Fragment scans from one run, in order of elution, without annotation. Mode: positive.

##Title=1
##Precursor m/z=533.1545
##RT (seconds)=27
MZ=191.0394 | abundance=18; MZ=195.0861 | abundance=5; MZ=200.0439 | abundance=26; MZ=209.0505 | abundance=7; MZ=263.0604 | abundance=15; MZ=272.0661 | abundance=30; MZ=279.0357 | abundance=11; MZ=281.0695 | abundance=19; MZ=321.0510 | abundance=12; MZ=344.0856 | abundance=14
MZ=353.0936 | abundance=28; MZ=354.0926 | abundance=6; MZ=362.0979 | abundance=100; MZ=363.0915 | abundance=6

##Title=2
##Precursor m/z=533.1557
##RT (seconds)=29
MZ=191.0401 | abundance=22; MZ=195.0860 | abundance=7; MZ=200.0413 | abundance=23; MZ=209.0488 | abundance=5; MZ=263.0580 | abundance=21; MZ=272.0659 | abundance=33; MZ=279.0404 | abundance=10; MZ=281.0703 | abundance=19; MZ=321.0481 | abundance=9; MZ=344.0870 | abundance=9
MZ=353.0904 | abundance=36; MZ=362.0960 | abundance=100; MZ=363.1003 | abundance=11; MZ=381.0741 | abundance=5

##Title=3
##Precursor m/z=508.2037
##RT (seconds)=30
MZ=120.0803 | abundance=97; MZ=121.0849 | abundance=7; MZ=149.0577 | abundance=10; MZ=163.0567 | abundance=8; MZ=166.0859 | abundance=100; MZ=167.0883 | abundance=13; MZ=279.0421 | abundance=7; MZ=365.1072 | abundance=5

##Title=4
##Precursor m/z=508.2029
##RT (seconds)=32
MZ=120.0800 | abundance=100; MZ=121.0839 | abundance=8; MZ=149.0580 | abundance=9; MZ=166.0863 | abundance=91; MZ=167.0893 | abundance=15; MZ=279.0380 | abundance=8; MZ=365.1070 | abundance=5

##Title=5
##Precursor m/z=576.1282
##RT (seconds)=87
MZ=105.0327 | abundance=18; MZ=192.0313 | abundance=16; MZ=210.0430 | abundance=27; MZ=218.0141 | abundance=17; MZ=228.0539 | abundance=36; MZ=236.0230 | abundance=48; MZ=254.0325 | abundance=90; MZ=272.0440 | abundance=36; MZ=327.1039 | abundance=23; MZ=345.1114 | abundance=26
MZ=371.0899 | abundance=16; MZ=397.0732 | abundance=38; MZ=415.0815 | abundance=100; MZ=416.0862 | abundance=25

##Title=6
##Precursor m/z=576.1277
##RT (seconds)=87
MZ=105.0344 | abundance=18; MZ=192.0316 | abundance=21; MZ=210.0430 | abundance=33; MZ=228.0532 | abundance=33; MZ=236.0229 | abundance=43; MZ=254.0333 | abundance=100; MZ=255.0343 | abundance=12; MZ=272.0440 | abundance=35; MZ=327.1018 | abundance=28; MZ=345.1125 | abundance=30
MZ=371.0919 | abundance=19; MZ=397.0742 | abundance=35; MZ=415.0813 | abundance=87; MZ=416.0855 | abundance=23

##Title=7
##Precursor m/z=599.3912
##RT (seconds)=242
MZ=102.0909 | abundance=30; MZ=123.1127 | abundance=11; MZ=184.1692 | abundance=12; MZ=202.1074 | abundance=7; MZ=216.1245 | abundance=33; MZ=242.1393 | abundance=5; MZ=298.2036 | abundance=16; MZ=324.2255 | abundance=6; MZ=385.2729 | abundance=27; MZ=416.2357 | abundance=7
MZ=599.3912 | abundance=100

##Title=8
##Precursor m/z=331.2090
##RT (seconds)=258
MZ=149.0108 | abundance=8; MZ=149.0596 | abundance=12; MZ=177.0069 | abundance=5; MZ=329.1961 | abundance=9; MZ=331.2086 | abundance=100

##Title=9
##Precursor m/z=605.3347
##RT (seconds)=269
MZ=129.0659 | abundance=6; MZ=188.1020 | abundance=9; MZ=199.0710 | abundance=9; MZ=216.0986 | abundance=93; MZ=217.1010 | abundance=18; MZ=233.1274 | abundance=8; MZ=242.1120 | abundance=8; MZ=261.1248 | abundance=14; MZ=287.1358 | abundance=100; MZ=288.1378 | abundance=11
MZ=372.2279 | abundance=7; MZ=405.7321 | abundance=11; MZ=499.2700 | abundance=8; MZ=516.2880 | abundance=9

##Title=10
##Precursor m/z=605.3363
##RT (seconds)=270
MZ=171.0778 | abundance=6; MZ=188.1031 | abundance=9; MZ=216.0983 | abundance=100; MZ=217.1004 | abundance=12; MZ=233.1280 | abundance=17; MZ=239.1485 | abundance=5; MZ=242.1138 | abundance=11; MZ=261.1240 | abundance=21; MZ=287.1340 | abundance=86; MZ=288.1394 | abundance=11
MZ=355.1992 | abundance=9; MZ=400.2160 | abundance=6; MZ=406.2284 | abundance=6; MZ=550.3344 | abundance=5

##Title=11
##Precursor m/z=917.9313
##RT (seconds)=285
MZ=129.1023 | abundance=16; MZ=372.1876 | abundance=2; MZ=393.1809 | abundance=8; MZ=412.1666 | abundance=3; MZ=495.1999 | abundance=3; MZ=521.2408 | abundance=3; MZ=706.3135 | abundance=2; MZ=843.4019 | abundance=5; MZ=843.9072 | abundance=7; MZ=844.4047 | abundance=3
MZ=908.9221 | abundance=2; MZ=909.4297 | abundance=3; MZ=909.9194 | abundance=2; MZ=917.9302 | abundance=100

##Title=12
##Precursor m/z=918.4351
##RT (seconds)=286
MZ=129.1018 | abundance=32; MZ=159.0907 | abundance=3; MZ=244.1282 | abundance=3; MZ=327.1471 | abundance=3; MZ=393.1828 | abundance=9; MZ=412.1557 | abundance=3; MZ=495.2006 | abundance=5; MZ=521.2330 | abundance=3; MZ=843.4056 | abundance=10; MZ=843.9077 | abundance=9
MZ=844.4149 | abundance=5; MZ=844.9076 | abundance=3; MZ=908.9267 | abundance=3; MZ=918.4325 | abundance=100

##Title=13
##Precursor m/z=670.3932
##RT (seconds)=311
MZ=136.0759 | abundance=20; MZ=184.1523 | abundance=5; MZ=199.1789 | abundance=9; MZ=249.1610 | abundance=4; MZ=258.1118 | abundance=5; MZ=292.1272 | abundance=6; MZ=518.2950 | abundance=5; MZ=534.2593 | abundance=4; MZ=540.0082 | abundance=6; MZ=622.0282 | abundance=100
MZ=623.0315 | abundance=25; MZ=624.0395 | abundance=5

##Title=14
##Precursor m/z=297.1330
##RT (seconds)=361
MZ=105.0701 | abundance=12; MZ=107.0863 | abundance=5; MZ=133.0655 | abundance=100; MZ=134.0686 | abundance=10

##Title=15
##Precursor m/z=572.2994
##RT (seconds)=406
MZ=98.9839 | abundance=7; MZ=131.0839 | abundance=4; MZ=155.0101 | abundance=18; MZ=173.0208 | abundance=4; MZ=239.2372 | abundance=5; MZ=313.2740 | abundance=100; MZ=314.2758 | abundance=31; MZ=387.2901 | abundance=26; MZ=388.2927 | abundance=6; MZ=393.2414 | abundance=5
MZ=473.2000 | abundance=4

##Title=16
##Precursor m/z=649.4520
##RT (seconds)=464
MZ=150.0891 | abundance=4; MZ=165.1125 | abundance=8; MZ=184.0729 | abundance=6; MZ=189.1112 | abundance=3; MZ=194.1159 | abundance=15; MZ=303.1851 | abundance=3; MZ=325.2345 | abundance=3; MZ=345.2077 | abundance=3; MZ=345.2386 | abundance=16; MZ=347.2336 | abundance=4
MZ=349.2379 | abundance=3; MZ=465.3530 | abundance=5; MZ=509.3851 | abundance=4; MZ=649.4507 | abundance=100

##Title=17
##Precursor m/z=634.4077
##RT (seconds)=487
MZ=109.1003 | abundance=10; MZ=155.1056 | abundance=8; MZ=173.1151 | abundance=5; MZ=198.1460 | abundance=5; MZ=229.1427 | abundance=4; MZ=265.2504 | abundance=5; MZ=493.3893 | abundance=100; MZ=494.3917 | abundance=33; MZ=495.3973 | abundance=5

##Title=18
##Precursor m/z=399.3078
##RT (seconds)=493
MZ=175.0154 | abundance=16; MZ=231.0778 | abundance=13; MZ=399.3087 | abundance=100

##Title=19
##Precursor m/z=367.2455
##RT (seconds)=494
MZ=173.1198 | abundance=4; MZ=229.1781 | abundance=6; MZ=305.0818 | abundance=5; MZ=347.0927 | abundance=6; MZ=365.1040 | abundance=100; MZ=367.2478 | abundance=24

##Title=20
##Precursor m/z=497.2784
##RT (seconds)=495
MZ=364.1699 | abundance=2; MZ=365.1801 | abundance=3; MZ=385.1535 | abundance=2; MZ=441.2155 | abundance=23; MZ=442.2209 | abundance=8; MZ=497.2786 | abundance=100

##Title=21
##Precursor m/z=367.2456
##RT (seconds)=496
MZ=173.1155 | abundance=7; MZ=229.1841 | abundance=5; MZ=365.1052 | abundance=100; MZ=367.2487 | abundance=21

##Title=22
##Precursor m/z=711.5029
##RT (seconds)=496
MZ=365.1049 | abundance=14; MZ=367.2455 | abundance=100; MZ=368.2490 | abundance=21

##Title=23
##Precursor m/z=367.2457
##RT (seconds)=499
MZ=365.1044 | abundance=100; MZ=367.2460 | abundance=28

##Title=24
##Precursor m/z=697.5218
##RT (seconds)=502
MZ=353.2639 | abundance=9; MZ=365.1057 | abundance=39; MZ=366.1097 | abundance=8; MZ=367.2448 | abundance=100; MZ=368.2508 | abundance=20

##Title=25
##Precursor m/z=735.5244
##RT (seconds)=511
MZ=379.2820 | abundance=100; MZ=380.2852 | abundance=25; MZ=735.5233 | abundance=70

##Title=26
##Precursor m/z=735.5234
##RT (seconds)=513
MZ=184.0694 | abundance=2; MZ=365.1027 | abundance=3; MZ=379.2819 | abundance=6; MZ=380.2788 | abundance=2; MZ=381.2628 | abundance=3; MZ=382.2599 | abundance=1; MZ=735.5214 | abundance=100

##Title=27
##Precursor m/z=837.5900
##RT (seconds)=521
MZ=89.0609 | abundance=1; MZ=133.0861 | abundance=1; MZ=184.0712 | abundance=1; MZ=365.1061 | abundance=5; MZ=837.5905 | abundance=100

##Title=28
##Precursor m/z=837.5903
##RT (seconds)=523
MZ=184.0727 | abundance=1; MZ=365.1063 | abundance=6; MZ=366.1169 | abundance=1; MZ=837.5911 | abundance=100

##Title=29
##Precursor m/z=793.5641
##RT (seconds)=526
MZ=184.0720 | abundance=5; MZ=365.1068 | abundance=3; MZ=793.5649 | abundance=100

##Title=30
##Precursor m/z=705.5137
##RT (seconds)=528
MZ=365.1044 | abundance=18; MZ=366.1117 | abundance=1; MZ=705.5123 | abundance=100

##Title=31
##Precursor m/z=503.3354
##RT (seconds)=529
MZ=133.0865 | abundance=5; MZ=333.1875 | abundance=11; MZ=365.1066 | abundance=34; MZ=377.2141 | abundance=11; MZ=501.3908 | abundance=4; MZ=503.3362 | abundance=100

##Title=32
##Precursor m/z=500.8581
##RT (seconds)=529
MZ=203.0509 | abundance=38; MZ=333.1912 | abundance=30; MZ=365.1054 | abundance=100; MZ=377.2130 | abundance=42

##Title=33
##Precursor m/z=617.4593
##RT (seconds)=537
MZ=184.0730 | abundance=4; MZ=289.9431 | abundance=1; MZ=331.9524 | abundance=2; MZ=351.9562 | abundance=1; MZ=393.9696 | abundance=3; MZ=413.9778 | abundance=1; MZ=415.9719 | abundance=1; MZ=455.9876 | abundance=2; MZ=457.9790 | abundance=1; MZ=475.9929 | abundance=2
MZ=477.9884 | abundance=5; MZ=540.0053 | abundance=12; MZ=558.0174 | abundance=4; MZ=617.4597 | abundance=100

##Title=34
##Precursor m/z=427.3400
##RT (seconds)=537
MZ=365.1063 | abundance=18; MZ=427.3401 | abundance=100

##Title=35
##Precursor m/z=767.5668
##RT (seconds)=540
MZ=184.0743 | abundance=13; MZ=365.1056 | abundance=35; MZ=395.2751 | abundance=100; MZ=396.2813 | abundance=13; MZ=423.0609 | abundance=5; MZ=763.5504 | abundance=13; MZ=764.5601 | abundance=44; MZ=765.5612 | abundance=17

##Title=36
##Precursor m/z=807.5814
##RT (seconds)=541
MZ=184.0711 | abundance=4; MZ=365.1020 | abundance=3; MZ=807.5806 | abundance=100

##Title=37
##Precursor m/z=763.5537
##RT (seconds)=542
MZ=184.0725 | abundance=11; MZ=185.0720 | abundance=1; MZ=365.0540 | abundance=1; MZ=365.1037 | abundance=8; MZ=366.0890 | abundance=1; MZ=366.1114 | abundance=1; MZ=423.0607 | abundance=2; MZ=760.5093 | abundance=1; MZ=763.5537 | abundance=100

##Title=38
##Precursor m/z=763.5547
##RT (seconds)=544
MZ=184.0724 | abundance=18; MZ=365.1065 | abundance=15; MZ=367.1208 | abundance=1; MZ=395.2775 | abundance=2; MZ=423.0579 | abundance=2; MZ=763.5546 | abundance=100

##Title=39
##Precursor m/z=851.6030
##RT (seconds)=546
MZ=365.1084 | abundance=5; MZ=851.6070 | abundance=100

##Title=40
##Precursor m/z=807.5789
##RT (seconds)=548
MZ=184.0727 | abundance=2; MZ=185.0475 | abundance=1; MZ=200.2013 | abundance=2; MZ=365.1058 | abundance=3; MZ=466.4635 | abundance=5; MZ=467.4674 | abundance=2; MZ=484.4733 | abundance=4; MZ=485.4818 | abundance=1; MZ=486.4769 | abundance=1; MZ=807.5790 | abundance=100

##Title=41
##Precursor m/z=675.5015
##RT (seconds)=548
MZ=184.0737 | abundance=13; MZ=185.0778 | abundance=2; MZ=203.0537 | abundance=1; MZ=365.1082 | abundance=5; MZ=575.4980 | abundance=1; MZ=672.4556 | abundance=1; MZ=673.5323 | abundance=2; MZ=675.5018 | abundance=100

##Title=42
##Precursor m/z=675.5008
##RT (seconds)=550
MZ=184.0739 | abundance=15; MZ=185.0775 | abundance=1; MZ=365.1057 | abundance=3; MZ=423.3548 | abundance=1; MZ=675.5032 | abundance=100

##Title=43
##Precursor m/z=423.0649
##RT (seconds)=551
MZ=347.0912 | abundance=6; MZ=365.1055 | abundance=100; MZ=366.1122 | abundance=16; MZ=367.1052 | abundance=6; MZ=380.3907 | abundance=5

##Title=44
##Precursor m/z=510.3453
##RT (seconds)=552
MZ=117.0902 | abundance=5; MZ=333.1753 | abundance=5; MZ=365.1077 | abundance=5; MZ=510.3445 | abundance=100

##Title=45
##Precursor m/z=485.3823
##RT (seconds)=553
MZ=365.1111 | abundance=4; MZ=485.3805 | abundance=100

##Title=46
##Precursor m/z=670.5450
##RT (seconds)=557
MZ=89.0617 | abundance=26; MZ=133.0890 | abundance=23; MZ=177.1108 | abundance=33; MZ=184.0739 | abundance=100; MZ=241.2511 | abundance=23; MZ=285.2777 | abundance=25; MZ=365.1042 | abundance=61; MZ=575.5041 | abundance=29; MZ=612.4318 | abundance=22; MZ=622.0246 | abundance=91
MZ=623.0310 | abundance=20

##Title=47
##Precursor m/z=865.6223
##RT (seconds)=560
MZ=365.0990 | abundance=5; MZ=366.1123 | abundance=1; MZ=603.5260 | abundance=1; MZ=865.6229 | abundance=100

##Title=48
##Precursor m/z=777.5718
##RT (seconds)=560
MZ=184.0719 | abundance=86; MZ=185.0773 | abundance=7; MZ=365.1063 | abundance=11; MZ=777.5693 | abundance=100

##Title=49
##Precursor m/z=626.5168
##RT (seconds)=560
MZ=365.1069 | abundance=7; MZ=478.9933 | abundance=5; MZ=541.0101 | abundance=11; MZ=623.0323 | abundance=100; MZ=624.0316 | abundance=26

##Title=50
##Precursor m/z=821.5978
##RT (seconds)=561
MZ=184.0725 | abundance=6; MZ=365.1065 | abundance=6; MZ=366.1163 | abundance=1; MZ=819.5956 | abundance=1; MZ=821.5967 | abundance=100

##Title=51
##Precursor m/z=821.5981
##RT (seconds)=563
MZ=184.0727 | abundance=5; MZ=185.0749 | abundance=1; MZ=365.1036 | abundance=9; MZ=366.1097 | abundance=2; MZ=423.3096 | abundance=3; MZ=821.5969 | abundance=100

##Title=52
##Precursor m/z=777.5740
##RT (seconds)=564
MZ=184.0727 | abundance=42; MZ=185.0740 | abundance=5; MZ=365.1055 | abundance=6; MZ=777.5703 | abundance=100

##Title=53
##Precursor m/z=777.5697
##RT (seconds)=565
MZ=184.0734 | abundance=27; MZ=185.0746 | abundance=1; MZ=365.1096 | abundance=3; MZ=777.5707 | abundance=100

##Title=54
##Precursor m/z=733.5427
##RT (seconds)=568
MZ=184.0721 | abundance=2; MZ=365.1057 | abundance=2; MZ=730.9770 | abundance=1; MZ=731.4990 | abundance=1; MZ=733.5438 | abundance=100

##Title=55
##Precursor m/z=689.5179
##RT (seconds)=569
MZ=184.0710 | abundance=4; MZ=365.1043 | abundance=7; MZ=689.5162 | abundance=100

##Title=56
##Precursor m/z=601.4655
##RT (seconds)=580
MZ=365.1048 | abundance=23; MZ=601.4650 | abundance=100

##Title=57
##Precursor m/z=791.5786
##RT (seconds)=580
MZ=184.0733 | abundance=79; MZ=185.0766 | abundance=4; MZ=365.1076 | abundance=13; MZ=605.5475 | abundance=7; MZ=788.5302 | abundance=4; MZ=788.6177 | abundance=8; MZ=789.6119 | abundance=3; MZ=791.5833 | abundance=100

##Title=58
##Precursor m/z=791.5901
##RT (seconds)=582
MZ=184.0732 | abundance=100; MZ=185.0792 | abundance=5; MZ=365.1059 | abundance=18; MZ=605.5485 | abundance=5; MZ=788.6088 | abundance=8; MZ=789.6262 | abundance=8; MZ=791.5891 | abundance=39

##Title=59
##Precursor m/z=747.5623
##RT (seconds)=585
MZ=184.0731 | abundance=9; MZ=365.1056 | abundance=12; MZ=413.2617 | abundance=6; MZ=603.5297 | abundance=12; MZ=604.5359 | abundance=9; MZ=605.5446 | abundance=6; MZ=744.0090 | abundance=5; MZ=744.5068 | abundance=8; MZ=747.5619 | abundance=100

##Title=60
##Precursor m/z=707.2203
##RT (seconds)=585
MZ=365.1056 | abundance=100; MZ=366.1095 | abundance=24; MZ=703.5345 | abundance=41; MZ=704.1268 | abundance=5; MZ=704.5397 | abundance=37; MZ=705.5397 | abundance=14

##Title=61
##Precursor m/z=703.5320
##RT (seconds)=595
MZ=184.0718 | abundance=7; MZ=365.1069 | abundance=100; MZ=366.1121 | abundance=17; MZ=603.5360 | abundance=5; MZ=699.9752 | abundance=7; MZ=700.4913 | abundance=4; MZ=703.5366 | abundance=56

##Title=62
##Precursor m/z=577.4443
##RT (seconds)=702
MZ=155.1409 | abundance=8; MZ=211.2058 | abundance=6; MZ=327.2548 | abundance=12; MZ=349.2376 | abundance=8; MZ=355.2860 | abundance=10; MZ=365.1098 | abundance=7; MZ=377.2617 | abundance=5; MZ=383.3214 | abundance=13; MZ=384.3139 | abundance=6; MZ=405.2981 | abundance=11
MZ=411.3467 | abundance=8; MZ=575.4247 | abundance=5; MZ=577.4470 | abundance=100

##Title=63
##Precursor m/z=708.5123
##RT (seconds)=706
MZ=365.1061 | abundance=26; MZ=439.2057 | abundance=6; MZ=495.2685 | abundance=50; MZ=496.2674 | abundance=24; MZ=551.3281 | abundance=77; MZ=552.3322 | abundance=30; MZ=553.3398 | abundance=6; MZ=607.3922 | abundance=100; MZ=608.3959 | abundance=31; MZ=609.3939 | abundance=10
MZ=663.4514 | abundance=94; MZ=664.4592 | abundance=49; MZ=665.4557 | abundance=7

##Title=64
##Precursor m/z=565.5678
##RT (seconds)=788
MZ=281.2943 | abundance=22; MZ=282.2786 | abundance=100; MZ=283.2841 | abundance=20; MZ=299.3070 | abundance=32; MZ=300.3080 | abundance=11; MZ=309.3336 | abundance=18; MZ=310.3099 | abundance=92; MZ=311.3154 | abundance=40; MZ=327.3387 | abundance=27; MZ=328.3423 | abundance=9
MZ=365.1037 | abundance=13; MZ=565.5628 | abundance=13

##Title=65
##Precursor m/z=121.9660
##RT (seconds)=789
MZ=64.9275 | abundance=30; MZ=83.0608 | abundance=100; MZ=107.0628 | abundance=38; MZ=121.9648 | abundance=33

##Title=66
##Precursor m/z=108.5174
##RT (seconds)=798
MZ=57.9363 | abundance=26; MZ=70.9424 | abundance=11; MZ=72.9388 | abundance=42; MZ=87.0054 | abundance=22; MZ=88.0040 | abundance=10; MZ=90.9472 | abundance=68; MZ=92.9487 | abundance=9; MZ=96.0083 | abundance=27; MZ=97.0100 | abundance=34; MZ=99.9481 | abundance=100
MZ=100.9424 | abundance=13; MZ=101.9488 | abundance=17; MZ=102.9562 | abundance=14; MZ=106.0156 | abundance=26

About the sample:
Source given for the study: food metagenome
Acquired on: maXis
Study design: A broad survey of food and beverage samples (plant, animal, fungal, complex foods and drinks) profiled by untargeted LC-MS/MS after a standard ethanol extraction. The design is a reference catalogue of many food types rather than a controlled intervention.
Material: beverage
Food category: beverage_nonalcoholic
Extract: ethanol-water (9:1)
Method: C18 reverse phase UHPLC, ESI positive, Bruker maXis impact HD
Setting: liquid
Title: GFOP - Food - Beverage - Data set 1
